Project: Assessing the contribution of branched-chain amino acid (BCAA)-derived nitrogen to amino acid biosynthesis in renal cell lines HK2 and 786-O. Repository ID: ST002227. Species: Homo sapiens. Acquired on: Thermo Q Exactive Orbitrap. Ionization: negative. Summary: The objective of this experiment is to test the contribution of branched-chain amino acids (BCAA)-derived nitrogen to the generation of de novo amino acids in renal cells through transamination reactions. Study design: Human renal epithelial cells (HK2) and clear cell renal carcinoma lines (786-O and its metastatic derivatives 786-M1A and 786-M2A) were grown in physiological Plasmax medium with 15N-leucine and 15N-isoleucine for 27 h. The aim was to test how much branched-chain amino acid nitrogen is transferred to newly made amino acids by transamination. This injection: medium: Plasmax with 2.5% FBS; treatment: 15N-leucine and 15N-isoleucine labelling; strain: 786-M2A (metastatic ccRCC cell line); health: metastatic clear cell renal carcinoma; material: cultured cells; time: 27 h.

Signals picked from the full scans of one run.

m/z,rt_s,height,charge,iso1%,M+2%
84.009,1069,6.7e5,-,-,-
320.843,1069,6.1e5,-,-,-
200.903,1069,2.3e5,-,-,-
278.851,1069,2.1e5,-,-,-
238.859,1069,2.1e5,-,-,-
204.923,1069,1.6e5,-,-,-
125.899,1069,1.6e5,-,-,-
322.841,1069,1.6e5,-,-,-
510.788,1069,1.1e5,-,-,-
426.796,1069,1.0e5,-,-,-
654.708,1069,1.0e5,-,-,-
162.947,1070,5.3e5,-,-,-
216.915,1070,3.4e5,-,-,-
196.866,1070,1.5e5,-,-,-
194.868,1070,1.4e5,-,-,-
254.862,1070,1.1e5,-,-,-
144.954,1070,8.8e4,-,-,-
139.945,1070,8.1e4,-,-,-
218.913,1070,7.2e4,-,-,-
172.917,1072,6.2e5,-,-,-
123.902,1072,5.9e5,-,-,-
278.881,1072,2.9e5,-,-,-
232.924,1072,1.6e5,-,-,-
282.903,1072,1.2e5,-,-,-
160.936,1072,8.3e4,-,-,-
156.913,1072,7.2e4,-,-,-
114.980,1072,7.0e4,-,-,-
322.871,1073,8.7e4,-,-,-
219.164,1073,8.1e4,-,-,-
134.973,1073,6.1e4,-,-,-
94.993,1074,7.9e5,-,-,-
117.955,1074,1.1e5,-,-,-
118.918,1074,6.9e4,-,-,-
338.845,1074,5.8e4,-,-,-
115.003,1074,5.8e4,-,-,-
105.936,1076,8.6e5,-,-,-
121.029,1076,5.9e5,-,-,-
107.934,1076,4.4e5,-,-,-
76.970,1076,1.6e5,-,-,-
156.939,1077,8.8e4,-,-,-
